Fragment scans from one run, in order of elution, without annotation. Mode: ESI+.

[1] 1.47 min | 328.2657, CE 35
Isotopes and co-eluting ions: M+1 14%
244.2688 185
217.0024 206
118.1233 184
117.0724 475
98.9837 999
93.0361 800
89.0593 242
75.0257 390

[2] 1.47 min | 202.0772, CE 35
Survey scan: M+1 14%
202.0770 999
191.8846 35
129.9214 28
93.0856 27
59.9955 25
54.0635 26
52.0385 26

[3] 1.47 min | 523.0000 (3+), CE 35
1306.7439 157
1248.7822 197
1136.6443 160
1127.7412 174
970.7157 192
893.2879 168
812.6072 168
549.5952 163
355.3777 162
318.6676 127
276.4769 134
221.1378 255
220.0447 135
199.1246 188
177.1116 376
173.4628 999
173.4521 233
160.2159 134
141.9091 119
133.8600 117
133.0852 594
132.0619 121

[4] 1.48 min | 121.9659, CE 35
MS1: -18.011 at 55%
93.0569 999
88.8704 524
68.0504 626

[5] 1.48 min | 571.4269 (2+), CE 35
1123.8146 124
484.6178 111
424.5345 107
411.1715 123
283.1749 124
240.0163 97
221.1375 136
204.2013 95
199.1244 85
197.7990 100
177.1113 270
173.4594 999
142.6086 82
134.0891 89
133.0853 649
118.9042 82
117.8521 63
117.0907 81
115.6354 73

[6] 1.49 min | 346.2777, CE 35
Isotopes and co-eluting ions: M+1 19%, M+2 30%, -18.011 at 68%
312.7552 196
304.2293 992
294.9148 203
208.2569 186
136.8556 184
117.0725 299
116.0520 545
113.8871 173
112.1206 180
96.0953 203
93.0362 999
75.0257 495

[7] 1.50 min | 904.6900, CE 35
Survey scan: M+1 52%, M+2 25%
899.4932 694
888.6610 999
441.3989 615
304.7876 617
270.7616 631
176.9303 472
173.8091 509
133.0855 724
101.0456 361
93.0167 356

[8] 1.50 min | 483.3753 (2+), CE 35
798.6459 262
440.5115 299
340.2093 305
283.1742 400
259.1567 247
245.5479 273
242.8039 275
220.2209 229
209.9113 253
177.1115 465
173.4603 541
147.3844 207
147.3741 284
147.3646 421
147.3552 674
147.3461 383
147.3372 250
147.1499 210
138.2497 219
133.0851 999
121.9973 215
102.0670 234

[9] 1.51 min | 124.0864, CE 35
124.0864 999
112.0388 380
96.0439 209

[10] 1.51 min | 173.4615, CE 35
164.1596 999
138.0253 932
85.0689 864
68.0390 904
61.0175 812

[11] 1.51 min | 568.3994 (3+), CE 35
870.7440 123
835.5666 155
551.4505 371
391.5419 117
361.1154 110
307.9413 129
260.6432 132
230.3289 111
225.0073 97
222.0702 108
221.1375 131
220.9143 111
202.8146 104
177.1114 227
173.4604 999
160.2506 98

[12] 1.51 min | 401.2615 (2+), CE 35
725.2231 143
676.4205 118
635.6143 103
629.4064 127
566.5717 109
540.6816 113
450.2570 108
205.9043 86
193.2877 103
174.4891 101
173.4598 999
167.4998 98
138.7219 111
133.5989 80
133.0853 185
127.3521 78
123.2489 76
122.5709 68
116.5429 68
115.2974 70
101.1044 65
89.0590 84

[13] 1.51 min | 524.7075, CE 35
437.2707 318
331.8063 297
273.0536 310
259.8158 359
177.1115 326
175.9619 302
166.0242 290
154.0891 284
146.0146 284
133.0852 446
89.0592 999
71.0852 380
70.0497 309

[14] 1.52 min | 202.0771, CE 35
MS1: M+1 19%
202.0769 999
198.1987 34
121.8316 35
97.9494 29
67.8897 28

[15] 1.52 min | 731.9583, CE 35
553.0084 181
449.6889 171
288.2086 182
240.9072 169
237.9733 157
219.9836 153
203.8282 169
178.1842 158
177.1120 369
175.0966 180
159.1661 183
133.0861 672
89.0598 999
87.0442 237

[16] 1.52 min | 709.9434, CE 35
705.8998 177
695.2925 167
664.4578 392
636.4606 194
496.2709 324
493.0856 185
312.2053 183
177.1123 340
145.8967 177
133.0862 689
99.0631 165
89.0599 999
87.0439 223

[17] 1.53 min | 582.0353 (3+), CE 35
1234.2375 569
727.2919 613
537.5344 642
396.1961 458
333.9730 561
281.2953 600
257.0789 516
236.2598 607
224.3814 420
195.0440 421
179.2677 385
177.1115 728
173.4640 999
173.4559 944
170.0825 433
148.3583 475
147.3793 653
147.3712 831
147.3619 715
147.3540 961
147.3453 630
147.3374 521

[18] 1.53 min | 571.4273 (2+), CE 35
972.5100 228
697.4372 315
627.9524 194
295.3665 199
262.2781 194
261.5003 199
225.3388 167
222.1413 221
194.1476 157
188.9184 175
185.3993 145
178.1150 288
177.1113 669
173.4620 479
171.2713 161
166.7533 142
141.5606 133
136.9571 127
133.0852 999
108.0088 115

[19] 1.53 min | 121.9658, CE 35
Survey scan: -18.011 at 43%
104.8729 777
93.0569 999

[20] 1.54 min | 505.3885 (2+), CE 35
953.7928 163
942.4505 141
936.8226 154
772.3100 157
547.3310 193
496.8735 157
421.1917 154
362.2216 507
258.1696 139
250.9739 145
243.1511 143
221.1372 125
216.8548 149
205.9167 125
182.1683 120
179.7933 132
177.1112 290
173.4574 999
155.0984 134
142.9138 113
133.0852 736
117.0905 175

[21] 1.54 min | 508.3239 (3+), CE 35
1225.1449 213
1199.8302 240
961.1597 181
823.1340 178
696.4946 168
625.1389 192
545.3796 189
514.0094 185
491.4291 458
475.0167 180
416.8903 189
361.7266 165
316.3689 183
315.9819 153
199.1238 194
189.7862 158
180.1908 165
177.1115 218
173.4658 338
173.4566 999
133.0851 666
132.6573 146

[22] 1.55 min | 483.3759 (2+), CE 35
533.9520 533
516.0316 415
340.2079 897
296.4228 463
283.1742 590
225.1432 405
217.3798 382
192.2474 425
180.5115 388
177.1116 447
174.3412 330
173.4602 871
171.5578 339
163.5398 338
162.6482 346
156.3832 325
151.9637 312
144.1651 366
142.9229 393
142.2777 347
133.0852 999
117.0909 325

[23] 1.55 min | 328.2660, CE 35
307.9138 207
276.8951 231
244.9099 203
166.0482 228
127.0690 192
117.0724 385
107.0256 202
98.9836 999
93.0362 922
89.0593 298
75.0258 407

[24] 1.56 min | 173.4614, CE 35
173.4635 999
149.8043 487
146.6840 467
124.1119 508
104.3973 530
97.7296 440
83.4732 472
72.8767 583
71.6066 551
66.5007 488
65.5869 554
60.6983 557
53.5831 609

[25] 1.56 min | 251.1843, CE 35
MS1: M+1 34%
181.9081 155
173.8347 138
98.9837 759
59.0488 999

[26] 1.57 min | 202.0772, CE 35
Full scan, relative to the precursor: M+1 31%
202.0769 999
187.2383 27
173.2256 28
166.8777 26
95.9072 31

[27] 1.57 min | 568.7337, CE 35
457.1720 318
303.9619 336
217.9763 366
217.8260 287
217.1407 292
204.0679 341
177.1116 594
133.0854 957
89.0592 999
87.0437 609
73.0280 327

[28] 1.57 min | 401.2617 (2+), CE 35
428.4590 114
233.5695 104
204.7083 100
201.4404 98
177.1194 129
173.4630 999
173.4539 256
145.1684 92
139.6247 83
123.5291 83
118.2717 84
115.4111 74
110.8418 69
103.3664 67
99.3585 58
94.4168 62
89.0593 192

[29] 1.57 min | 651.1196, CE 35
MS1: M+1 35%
603.6067 419
306.7493 342
270.2410 443
200.1568 340
155.9690 377
133.0852 764
89.0594 999
87.0435 358

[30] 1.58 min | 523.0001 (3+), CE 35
775.9928 128
485.6272 111
419.5771 109
407.6037 102
294.8521 104
251.6647 103
232.2099 101
177.1114 119
173.4598 999
167.3428 103
142.8864 93
133.0853 534

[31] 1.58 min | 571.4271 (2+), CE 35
916.1770 83
831.5168 90
726.3193 81
592.4820 95
428.7628 145
263.6490 71
250.0088 75
221.1379 147
179.1943 63
179.0513 68
178.3538 68
177.1115 240
173.4667 216
173.4572 999
146.4262 66
144.8817 60
139.1641 70
133.0853 487
131.6662 67
124.8420 56
121.7473 60
117.0905 86

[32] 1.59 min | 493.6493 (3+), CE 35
1258.0919 509
531.8210 487
527.2249 561
463.5731 481
342.3401 469
310.8762 587
241.4505 478
221.1378 554
199.1250 523
178.6612 381
177.1115 991
173.4578 822
166.2908 392
161.7408 477
157.5071 388
153.2041 427
144.8427 351
133.0849 999

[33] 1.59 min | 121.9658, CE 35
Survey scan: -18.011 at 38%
91.8585 952
80.0492 999
79.0538 997

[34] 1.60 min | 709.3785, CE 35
664.4606 961
663.4582 53
608.3979 510
607.3941 87
552.3348 530
551.3311 163
496.2723 999
495.2689 428
440.2093 397
439.2059 301
384.1468 192
383.1434 212
328.0831 92
327.0796 121

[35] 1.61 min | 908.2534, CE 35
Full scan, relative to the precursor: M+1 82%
566.4200 308
539.0588 317
467.8224 357
435.6746 309
431.0829 400
430.0874 698
429.0881 999
392.9729 318
385.0240 316
360.0297 349
359.0285 504
357.0659 494
355.0693 985
324.2701 307
299.0598 544
295.8760 306
285.0078 384
249.8434 315
225.0418 734
221.0835 383
192.1904 303
144.1203 263

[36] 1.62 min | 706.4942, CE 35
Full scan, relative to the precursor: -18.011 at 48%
663.4573 942
640.0773 67
607.3935 610
551.3312 451
495.2685 999
492.8766 82
439.2058 582
421.6741 70
383.1430 300
380.7687 67
360.0120 70
327.0793 210
314.2313 73
167.8412 59

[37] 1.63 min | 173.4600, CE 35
166.1222 774
153.0740 999
145.9513 743
129.8848 765

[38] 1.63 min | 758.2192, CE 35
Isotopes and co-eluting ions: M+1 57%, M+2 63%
758.2202 77
503.1064 252
484.3695 59
429.0877 235
418.9913 39
415.0361 118
362.3021 38
359.0277 393
355.0692 236
344.9751 174
341.0171 42
299.0605 999
285.0085 102
283.0302 80
281.0506 165
239.0938 202
227.1274 37
225.0419 191
221.0831 116
167.0546 229
149.0442 190
91.0567 123

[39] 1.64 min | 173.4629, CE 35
173.4626 999
119.9920 92
90.1160 100
88.3955 101
83.6084 116
67.1571 96
63.5906 116
61.7332 108
59.4446 106
50.1446 99

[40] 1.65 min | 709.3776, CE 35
664.4601 999
608.3975 597
607.3922 107
552.3337 449
551.3315 139
496.2719 914
495.2686 517
440.2092 752
439.2060 492
384.1466 508
383.1433 480
331.2477 41
328.0832 191
327.0796 265
136.0153 40

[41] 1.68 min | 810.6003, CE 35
775.6396 726
437.3639 515
417.7701 471
227.1270 999
193.1228 429
125.1171 387
125.0954 367
125.0283 370
123.1163 344
121.9245 355
119.0849 349
115.0328 285
97.1008 461
95.0851 489
87.0435 377

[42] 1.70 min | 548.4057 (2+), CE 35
1078.7794 338
1076.1792 178
993.7417 388
992.7409 775
975.7191 200
795.2390 150
732.3029 152
696.6580 169
548.4031 225
383.3296 189
287.3866 144
283.1729 191
264.2677 175
221.1377 279
219.1214 142
177.1115 463
173.4616 225
147.3669 195
147.3585 216
147.3472 213
133.0852 999
117.0904 191

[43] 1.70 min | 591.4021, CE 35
535.9749 804
430.3271 992
415.2018 850
400.3123 928
393.3372 965
372.2793 839
254.8647 886
242.8046 794
223.2220 831
162.9766 999
97.8533 826
93.0699 973
89.0590 879
85.0188 797
79.9742 856

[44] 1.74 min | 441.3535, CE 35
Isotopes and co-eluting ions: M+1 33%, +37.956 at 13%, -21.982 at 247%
424.9941 969
418.0080 953
292.6788 958
153.1153 831
140.8231 970
123.8747 999
121.8457 830
105.8640 890
97.9005 789
75.9428 836

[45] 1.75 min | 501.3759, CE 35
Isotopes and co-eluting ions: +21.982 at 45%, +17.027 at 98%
501.3750 999
486.3117 92
314.2045 62
307.9367 69

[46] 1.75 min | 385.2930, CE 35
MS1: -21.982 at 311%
385.2921 999
338.8022 52
324.3260 80
315.8722 56
313.9333 48
254.2481 82
204.8721 48
65.9423 46

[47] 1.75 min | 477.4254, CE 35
460.2802 999
379.7731 833
248.7626 863
170.8381 797
165.9896 847
147.8373 962
124.8543 908
114.0299 726
113.8577 721
112.1017 802

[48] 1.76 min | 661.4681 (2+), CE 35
985.8477 269
840.8977 219
748.7227 182
705.3585 226
626.4331 999
512.3999 382
484.3705 258
456.3394 851
455.3355 239
416.2358 236
398.2260 196
397.2213 182
388.2052 345
387.6023 232
387.2003 214
370.1944 284
369.1902 273
228.1303 424
227.1270 700
189.1115 335
173.4636 648
133.0851 194

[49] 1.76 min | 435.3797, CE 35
344.3894 364
313.7630 341
167.1386 394
158.8922 340
151.1978 413
103.0386 360
92.9099 334
89.0592 999
71.0852 413

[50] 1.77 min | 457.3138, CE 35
457.3130 999
259.1686 920
259.1554 148
194.1225 138
143.0451 132
115.8874 130

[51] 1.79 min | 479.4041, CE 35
475.1231 427
455.7431 420
305.2746 450
286.9915 456
142.1290 418
136.9406 390
133.0853 902
121.9520 427
102.9982 388
101.8603 421
89.0593 999
73.0281 950

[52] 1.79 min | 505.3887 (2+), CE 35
860.6602 61
816.6333 66
652.4080 96
635.3809 102
608.3822 74
591.3555 152
547.3293 164
503.3042 160
459.2785 108
362.7228 65
362.2211 418
341.3401 67
283.1739 82
243.1505 70
221.1374 306
199.1245 162
177.1114 557
155.0983 67
133.0854 999
124.0802 63
117.0905 82
102.0671 70

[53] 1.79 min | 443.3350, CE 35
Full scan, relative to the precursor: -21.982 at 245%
443.3327 999
358.6619 28
288.2165 28
273.1848 32
156.0934 25
149.8879 27
145.0619 25
125.1058 32
94.8829 30

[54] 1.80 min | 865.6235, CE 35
865.6188 999
782.3195 28
773.2656 25
412.0713 20
319.7391 21
149.0043 18
141.0280 20
133.0854 37
105.0693 27
102.9483 13
95.0660 10
95.0488 12
93.8848 13

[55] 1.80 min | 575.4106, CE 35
575.4111 999
492.7079 40
447.6786 40
407.7766 34
342.4050 32
319.2763 44
313.7382 39
280.3153 37
223.8660 36
187.0433 32
170.8109 36
125.1455 35
77.8708 34

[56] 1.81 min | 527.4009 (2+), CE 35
905.6942 62
697.4381 69
679.4058 61
636.3885 59
592.3605 63
591.3564 67
548.3345 72
547.3325 69
519.3892 147
511.4106 89
384.7363 263
384.2357 89
265.1636 77
221.6391 117
221.1374 207
178.1146 60
177.1114 405
173.4569 210
134.0887 125
133.0852 999
117.0903 118
102.0670 70

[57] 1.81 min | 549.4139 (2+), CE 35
740.4633 98
696.4372 98
679.4104 82
652.4105 97
635.3838 121
608.3851 82
591.3577 134
547.3318 108
541.4026 82
540.9020 94
414.7620 88
406.7502 117
406.2484 278
385.3679 98
341.3410 123
265.1638 83
243.1508 97
221.1375 355
199.1245 148
177.1115 513
133.0853 999
117.0905 111

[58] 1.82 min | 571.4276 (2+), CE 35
992.7419 67
948.7139 74
904.6847 69
740.4635 71
696.4352 89
679.4084 97
652.4100 67
635.3830 106
591.3575 66
563.4155 68
562.9133 89
554.4337 79
428.2609 145
353.2158 78
341.3405 100
243.1505 93
221.1374 219
199.1245 174
177.1114 484
133.0853 999
131.0696 70
117.0904 122

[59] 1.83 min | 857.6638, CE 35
784.3751 558
641.8191 566
584.8998 710
547.0379 601
446.2032 595
401.7683 588
291.8653 600
221.9866 519
133.0852 999
128.1050 374
117.0905 384

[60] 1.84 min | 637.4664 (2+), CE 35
1081.7972 100
1037.7709 110
993.7434 75
829.5191 80
785.4922 111
741.4665 81
629.9553 94
629.4539 183
503.3143 79
385.3669 74
341.3402 128
309.1898 91
283.1737 89
243.1508 81
221.6390 77
221.1375 276
199.1243 86
177.1114 500
173.4627 120
134.0885 140
133.0853 999
117.0903 168

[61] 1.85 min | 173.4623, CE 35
173.4601 999
150.7240 189
143.6829 183
101.3180 170
98.7848 173
98.5836 194
97.2530 190
88.8677 165
80.5614 179
74.1871 208
67.0538 181
59.0488 267
51.5907 178

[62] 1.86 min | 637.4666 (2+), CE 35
1127.8229 85
1083.7992 113
1039.7758 112
995.7483 116
919.5684 92
831.5184 100
639.4722 95
638.9744 124
630.4574 186
504.3188 79
341.3411 114
283.1741 92
244.1536 80
230.6532 88
221.6388 105
221.1373 207
178.1146 124
177.1113 466
173.4598 341
134.0886 221
133.0853 999
117.0904 142

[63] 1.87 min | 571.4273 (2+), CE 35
1129.6416 77
1045.4165 70
992.7387 90
904.6909 82
828.5233 73
740.4620 89
739.3041 75
723.4396 72
704.8473 73
696.4328 121
562.9125 79
428.2581 101
367.5858 76
265.1642 120
243.1511 131
221.1373 295
202.7332 71
177.1115 588
173.4597 339
133.0853 999
131.0701 81
117.0904 133

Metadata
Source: Homo sapiens
Mass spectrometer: Obitrap ID-X Tribrid
Study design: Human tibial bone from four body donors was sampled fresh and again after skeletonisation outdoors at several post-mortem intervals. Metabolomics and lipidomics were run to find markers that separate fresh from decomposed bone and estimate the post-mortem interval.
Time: 2-10 days (fresh, pre-placement)
Clinical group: deceased body donor
Material: tibial bone
Decomposition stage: Fresh
Method: HILIC, positive ESI, metabolomics
Title: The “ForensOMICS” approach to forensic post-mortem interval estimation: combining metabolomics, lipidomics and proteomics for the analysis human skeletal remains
